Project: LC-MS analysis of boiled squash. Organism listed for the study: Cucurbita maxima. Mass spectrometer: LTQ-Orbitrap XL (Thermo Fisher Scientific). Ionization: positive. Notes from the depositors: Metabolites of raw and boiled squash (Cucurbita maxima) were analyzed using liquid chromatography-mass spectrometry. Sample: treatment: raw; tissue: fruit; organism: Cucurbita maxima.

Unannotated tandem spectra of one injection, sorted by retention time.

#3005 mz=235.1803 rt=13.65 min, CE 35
87.0670 (5), 86.0244 (100)

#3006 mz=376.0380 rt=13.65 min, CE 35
308.9507 (7), 307.9781 (100)

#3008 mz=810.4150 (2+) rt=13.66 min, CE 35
1358.5948 (2), 1223.5258 (2), 1222.5481 (6), 1221.5161 (10), 1166.4784 (3), 1165.5707 (11), 1164.4873 (21), 1066.4932 (3), 1065.4626 (8), 995.4462 (2), 994.4937 (5), 794.0723 (3), 793.2679 (6), 792.5480 (2), 788.6385 (9), 787.9197 (14), 780.2930 (2), 737.3945 (13), 736.6035 (100), 735.8698 (6), 728.5135 (2), 727.6783 (5), 723.4963 (3), 722.6030 (13), 681.0715 (7), 680.4387 (18), 679.7962 (36), 672.1635 (1), 666.5884 (10), 665.8447 (6), 609.3239 (1), 555.2846 (1), 538.2505 (2), 456.2330 (2), 421.2048 (2), 308.1774 (2)

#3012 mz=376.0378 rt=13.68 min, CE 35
309.0222 (6), 308.0009 (100)

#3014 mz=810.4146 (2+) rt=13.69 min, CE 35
1359.6263 (1), 1358.7041 (2), 1223.5090 (2), 1222.5229 (5), 1221.5566 (8), 1166.5909 (3), 1165.5337 (12), 1164.5266 (20), 1067.5085 (1), 1066.4897 (4), 1065.4001 (8), 995.5234 (2), 994.3665 (4), 793.6120 (4), 792.8408 (3), 788.9512 (4), 788.0731 (15), 780.5065 (1), 737.4761 (15), 736.5826 (100), 728.5472 (1), 727.6854 (7), 723.4921 (2), 722.5625 (13), 681.5728 (2), 680.4771 (26), 679.7827 (31), 671.6201 (2), 666.1333 (14), 609.3651 (1), 555.2854 (1), 538.2548 (2), 456.2625 (2), 439.1447 (2), 421.2151 (2), 308.1704 (3)

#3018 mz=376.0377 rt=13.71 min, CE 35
308.9926 (6), 307.9521 (100)

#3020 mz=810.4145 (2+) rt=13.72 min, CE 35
1358.8302 (2), 1223.5114 (3), 1222.5674 (9), 1221.5269 (15), 1166.4930 (5), 1165.5413 (19), 1164.5085 (33), 1136.4812 (3), 1066.4480 (7), 1065.4463 (12), 995.3835 (4), 994.4190 (7), 794.2474 (7), 793.4885 (6), 792.8314 (7), 788.5953 (20), 787.8423 (16), 780.2186 (3), 737.1022 (91), 736.3934 (100), 735.4058 (4), 728.5356 (4), 727.7659 (7), 723.7000 (3), 722.6507 (29), 681.0161 (16), 680.0485 (81), 671.4841 (4), 666.6090 (13), 665.8328 (15), 609.3380 (2), 555.4056 (2), 456.2984 (3), 439.1436 (3), 421.2941 (2), 308.2472 (5)

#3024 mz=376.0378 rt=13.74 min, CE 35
309.0762 (5), 307.9946 (100)

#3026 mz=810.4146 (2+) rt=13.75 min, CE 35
1358.5206 (3), 1223.4761 (4), 1222.4846 (10), 1221.5393 (14), 1166.6067 (6), 1165.5563 (15), 1164.6116 (32), 1163.9617 (3), 1136.5483 (2), 1066.4880 (8), 1065.4352 (16), 995.4334 (4), 994.4692 (7), 794.5126 (3), 793.8593 (4), 793.2191 (9), 788.5082 (16), 787.8132 (14), 737.9853 (3), 737.0587 (84), 736.2970 (100), 728.1756 (6), 727.3151 (4), 723.4429 (5), 722.6304 (21), 681.0031 (15), 680.0534 (91), 671.2989 (3), 667.0557 (3), 666.0992 (26), 555.3677 (2), 538.3218 (3), 456.1996 (3), 439.2424 (3), 421.2745 (2), 308.1810 (4)

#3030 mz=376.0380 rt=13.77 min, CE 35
308.9995 (7), 307.9664 (100)

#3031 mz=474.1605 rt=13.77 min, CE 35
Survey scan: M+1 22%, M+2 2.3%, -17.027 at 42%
456.7634 (53), 455.9726 (8), 454.9042 (2), 438.7802 (100), 437.9051 (11), 421.0300 (5)

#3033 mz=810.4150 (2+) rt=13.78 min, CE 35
1359.7426 (1), 1358.6456 (2), 1222.6852 (3), 1221.4956 (11), 1165.4954 (8), 1164.4816 (25), 1136.5813 (2), 1066.5862 (3), 1065.4456 (12), 1037.5934 (1), 995.4511 (1), 994.4479 (5), 801.7635 (6), 793.0242 (10), 787.9683 (18), 780.2057 (2), 763.7990 (1), 737.6376 (1), 736.4643 (100), 735.4304 (3), 728.4167 (1), 727.6337 (4), 723.0750 (4), 722.3923 (11), 713.7222 (1), 681.2913 (1), 679.9395 (56), 671.3055 (1), 666.0357 (15), 609.3463 (1), 555.3627 (1), 538.2328 (2), 456.1548 (3), 439.1801 (2), 421.1597 (1), 308.2776 (3)

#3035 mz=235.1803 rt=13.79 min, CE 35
87.0902 (5), 86.0724 (100)

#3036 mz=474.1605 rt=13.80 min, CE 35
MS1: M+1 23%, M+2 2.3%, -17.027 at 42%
456.8491 (54), 456.0903 (8), 455.3730 (4), 438.9149 (100), 438.2121 (22), 436.8511 (1), 421.0996 (6)

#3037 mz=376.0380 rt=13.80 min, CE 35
308.9666 (6), 307.9659 (100)

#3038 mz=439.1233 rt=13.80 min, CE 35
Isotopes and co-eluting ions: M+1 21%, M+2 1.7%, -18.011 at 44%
421.0594 (100), 420.4577 (13), 403.0539 (2), 394.1765 (1), 393.0628 (4), 391.9791 (5), 378.9710 (2), 359.1791 (2), 277.0018 (1)

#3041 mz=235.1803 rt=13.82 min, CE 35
87.0643 (6), 86.0562 (100)

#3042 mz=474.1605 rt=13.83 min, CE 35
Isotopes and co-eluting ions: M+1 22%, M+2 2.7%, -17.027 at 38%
456.7489 (54), 455.9338 (7), 454.9536 (2), 438.8572 (100), 438.1545 (14), 437.3629 (3), 421.0117 (6)

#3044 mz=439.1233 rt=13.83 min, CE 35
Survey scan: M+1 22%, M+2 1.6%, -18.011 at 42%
420.9222 (100), 403.2355 (2), 394.1208 (1), 393.0275 (6), 392.1111 (4), 379.1787 (3), 359.1078 (2), 213.1077 (1)

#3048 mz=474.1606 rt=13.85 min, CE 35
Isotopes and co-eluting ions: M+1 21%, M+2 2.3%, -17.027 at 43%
456.7704 (60), 456.0391 (5), 455.3793 (3), 438.8891 (100), 438.2166 (23), 421.0372 (6)

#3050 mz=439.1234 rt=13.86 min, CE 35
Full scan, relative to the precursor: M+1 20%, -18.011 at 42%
420.9080 (100), 402.9121 (4), 393.9923 (2), 393.1153 (9), 392.0124 (6), 379.0923 (3), 364.9167 (1), 359.1832 (1), 348.3044 (1), 309.0465 (1), 296.1009 (2), 277.1570 (2), 276.1597 (1), 251.0735 (1), 213.2448 (5)

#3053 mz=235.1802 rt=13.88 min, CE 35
87.0707 (5), 86.0637 (100)

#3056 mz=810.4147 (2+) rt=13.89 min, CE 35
1358.5741 (2), 1223.5548 (2), 1222.5330 (8), 1221.5737 (10), 1166.5422 (5), 1165.4683 (20), 1164.4700 (31), 1067.4482 (2), 1066.5092 (8), 1065.3888 (13), 995.3513 (3), 994.4324 (6), 793.7216 (12), 792.7883 (6), 789.0764 (4), 788.1382 (25), 780.2160 (2), 737.9457 (3), 737.0136 (71), 736.3806 (100), 728.0798 (5), 727.3325 (3), 723.4157 (3), 722.5809 (20), 681.9911 (3), 680.5385 (43), 679.7488 (43), 671.2602 (3), 666.7706 (5), 665.9461 (17), 609.3469 (2), 538.3317 (3), 456.1868 (3), 439.2217 (3), 421.3024 (2), 308.1913 (5)

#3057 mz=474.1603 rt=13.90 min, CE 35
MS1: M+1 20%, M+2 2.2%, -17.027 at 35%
465.4364 (8), 459.4484 (2), 458.5296 (5), 457.0673 (14), 456.4627 (42), 454.8453 (10), 438.8585 (100), 438.1145 (19), 433.9527 (3), 420.8853 (21), 416.7192 (3), 414.1118 (2), 410.0893 (2), 373.8973 (7), 361.0597 (5), 359.1589 (1), 357.1764 (2), 350.3550 (2), 341.9870 (16), 323.8692 (1), 320.3256 (2), 312.0795 (5), 308.0753 (2), 299.0512 (1), 287.2041 (1), 266.1251 (1), 246.1357 (4), 230.0325 (2), 167.1514 (2)

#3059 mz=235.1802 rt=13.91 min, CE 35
87.0492 (6), 86.0430 (100)

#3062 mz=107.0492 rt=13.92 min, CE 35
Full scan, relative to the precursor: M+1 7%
89.9820 (14), 84.9136 (27), 76.8897 (15), 60.0736 (100)

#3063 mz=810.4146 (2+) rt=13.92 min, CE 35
1358.6256 (2), 1222.4880 (4), 1221.5488 (10), 1165.6436 (7), 1164.4890 (25), 1066.4402 (3), 1065.4674 (10), 995.3960 (1), 994.3946 (5), 801.5888 (7), 793.9938 (1), 793.1245 (7), 788.7114 (2), 787.9234 (17), 780.3727 (1), 736.4675 (100), 727.6835 (5), 722.6102 (15), 681.2120 (2), 679.9517 (51), 679.3002 (4), 671.2497 (2), 665.9597 (16), 626.3986 (1), 555.2693 (2), 538.3286 (2), 456.1871 (2), 439.0220 (2), 421.1776 (1), 308.2615 (4)

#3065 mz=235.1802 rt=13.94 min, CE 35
87.0572 (5), 86.0511 (100)

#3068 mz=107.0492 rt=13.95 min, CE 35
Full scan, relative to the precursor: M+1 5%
89.1009 (100), 88.0397 (51), 78.9544 (15), 71.0331 (11), 60.0739 (83)

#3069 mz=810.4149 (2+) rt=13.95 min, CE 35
1358.7223 (2), 1222.6846 (4), 1221.5764 (11), 1165.5177 (6), 1164.5144 (24), 1136.4860 (2), 1066.4818 (2), 1065.4342 (11), 1037.4916 (1), 995.3870 (1), 994.4397 (5), 801.9474 (6), 801.1823 (1), 793.3557 (9), 792.3835 (1), 791.0409 (1), 787.9871 (22), 780.4288 (1), 736.4619 (100), 727.6782 (4), 722.5795 (15), 681.2798 (2), 679.9709 (50), 671.1647 (2), 665.9861 (17), 657.3056 (1), 626.3386 (1), 609.3732 (1), 555.4790 (2), 538.4016 (2), 533.2553 (1), 456.2811 (2), 439.3813 (2), 308.2877 (2)

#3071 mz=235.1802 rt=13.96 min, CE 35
87.1660 (6), 86.0412 (100)

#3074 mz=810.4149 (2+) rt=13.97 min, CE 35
1359.4342 (2), 1358.3132 (2), 1223.6449 (3), 1222.5228 (7), 1221.5239 (11), 1166.4749 (3), 1165.5391 (15), 1164.5321 (30), 1136.4485 (2), 1067.5442 (3), 1066.4242 (9), 1065.4316 (13), 995.4195 (4), 994.4575 (7), 793.9964 (7), 793.1810 (10), 788.5654 (17), 787.8513 (13), 780.3461 (3), 737.9810 (3), 737.0360 (79), 736.3928 (100), 735.4918 (3), 728.1696 (9), 727.3828 (4), 723.4164 (5), 722.5722 (21), 680.9705 (16), 680.0097 (85), 671.1462 (3), 666.5580 (14), 665.8489 (11), 538.1350 (3), 456.1938 (4), 439.1212 (2), 308.2621 (3)

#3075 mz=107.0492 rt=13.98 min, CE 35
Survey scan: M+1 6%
98.7359 (39), 89.0519 (69), 79.0373 (100), 77.0439 (39)

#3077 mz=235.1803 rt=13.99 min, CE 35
87.1033 (5), 86.0437 (100)

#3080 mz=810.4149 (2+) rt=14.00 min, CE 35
1358.6447 (1), 1223.5540 (1), 1222.6304 (8), 1221.5378 (9), 1166.5182 (4), 1165.5500 (12), 1164.5100 (21), 1067.4521 (1), 1066.4919 (4), 1065.4825 (9), 995.4488 (3), 994.3826 (5), 801.5841 (2), 793.5557 (6), 792.8306 (3), 788.5730 (9), 787.8870 (10), 780.6268 (1), 764.5507 (1), 737.4838 (16), 736.5439 (100), 727.9767 (7), 723.4993 (3), 722.6925 (15), 680.5466 (30), 679.7552 (28), 671.2061 (2), 666.5157 (11), 665.8452 (7), 626.3677 (1), 538.2700 (2), 533.5967 (1), 456.2355 (2), 439.2541 (2), 421.1259 (2), 308.1483 (3)

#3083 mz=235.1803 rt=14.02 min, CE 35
87.0535 (5), 86.0907 (100)

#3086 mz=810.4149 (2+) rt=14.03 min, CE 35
1358.6399 (3), 1223.5823 (4), 1222.5853 (10), 1221.5427 (15), 1166.6799 (4), 1165.5757 (23), 1164.4889 (33), 1067.5099 (4), 1066.5090 (8), 1065.4264 (17), 995.4888 (4), 994.3702 (6), 794.2570 (3), 793.4532 (13), 792.7039 (8), 788.9518 (8), 788.0591 (30), 780.5085 (3), 738.0014 (4), 737.0062 (89), 736.2905 (100), 728.4585 (3), 727.6658 (8), 723.5214 (5), 722.6317 (26), 681.0546 (15), 680.1137 (97), 679.2534 (7), 671.1860 (3), 666.2587 (25), 665.6299 (5), 657.5452 (2), 609.2178 (2), 538.1913 (5), 456.1748 (3), 308.1914 (5)

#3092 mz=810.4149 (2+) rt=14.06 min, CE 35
1223.4713 (3), 1222.4558 (7), 1221.4324 (14), 1166.5940 (6), 1165.5098 (15), 1164.4639 (26), 1067.4124 (3), 1066.3873 (6), 1065.4773 (10), 995.3736 (4), 994.3816 (7), 801.6293 (3), 794.1491 (4), 793.2764 (11), 788.5991 (18), 787.8530 (18), 737.9614 (3), 737.0427 (76), 736.3110 (100), 728.4080 (2), 727.6907 (6), 723.0450 (12), 722.3861 (11), 713.7028 (3), 681.5462 (3), 680.4863 (46), 679.7729 (46), 671.1473 (3), 666.4905 (12), 665.7770 (10), 626.2656 (2), 538.3098 (2), 456.2178 (3), 439.2049 (2), 421.2050 (2), 308.2016 (4)

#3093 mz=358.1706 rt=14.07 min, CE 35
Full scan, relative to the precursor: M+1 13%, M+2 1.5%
340.7224 (68), 339.6849 (7), 338.8802 (2), 312.0197 (1), 294.9512 (100), 294.3058 (14), 276.8616 (4), 258.8549 (6), 216.9595 (2), 209.1393 (5), 196.0423 (2), 178.9447 (35), 162.9400 (2), 142.9454 (3), 133.0594 (10), 115.0994 (1)

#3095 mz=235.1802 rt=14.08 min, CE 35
87.0645 (5), 86.0545 (100)
